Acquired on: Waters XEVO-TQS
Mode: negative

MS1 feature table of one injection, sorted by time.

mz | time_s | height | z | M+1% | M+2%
195.004 | 583 | 2.0e6 | - | - | -
256.590 | 583 | 1.5e6 | - | - | -
420.727 | 583 | 1.5e6 | - | - | -
154.414 | 583 | 8.4e5 | - | - | -
252.877 | 586 | 1.9e6 | - | - | -
310.749 | 589 | 1.4e6 | - | - | -
311.326 | 589 | 1.3e6 | - | - | -
420.599 | 589 | 1.2e6 | - | - | -
117.153 | 591 | 3.5e6 | - | - | -
267.025 | 591 | 1.5e6 | - | - | -
59.786 | 591 | 1.2e6 | - | - | -
256.526 | 591 | 1.1e6 | - | - | -
293.465 | 597 | 1.8e6 | - | - | -
135.783 | 597 | 1.7e6 | - | - | -
398.515 | 597 | 9.4e5 | - | - | -
151.405 | 599 | 1.7e6 | - | - | -
452.030 | 599 | 1.7e6 | - | - | -
633.180 | 599 | 1.1e6 | - | - | -
269.138 | 602 | 2.2e6 | - | - | -
76.433 | 602 | 1.5e6 | - | - | -
399.027 | 602 | 1.4e6 | - | - | -
140.521 | 602 | 1.2e6 | - | - | -
421.240 | 605 | 2.1e6 | - | - | -
292.825 | 605 | 1.8e6 | - | - | -
339.365 | 605 | 1.1e6 | - | - | -
253.133 | 607 | 2.4e6 | - | - | -
398.899 | 607 | 1.9e6 | - | - | -
292.761 | 607 | 1.9e6 | - | - | -
420.663 | 607 | 1.4e6 | - | - | -
480.579 | 607 | 1.2e6 | - | - | -
281.365 | 610 | 2.2e6 | - | - | -
399.091 | 610 | 1.7e6 | - | - | -
252.941 | 610 | 1.4e6 | - | - | -
253.261 | 610 | 1.3e6 | - | - | -
296.794 | 610 | 1.2e6 | - | - | -
268.882 | 610 | 1.1e6 | - | - | -
324.577 | 612 | 1.6e6 | - | - | -
280.789 | 612 | 1.5e6 | - | - | -
631.964 | 612 | 1.4e6 | - | - | -
150.445 | 615 | 3.2e6 | - | - | -
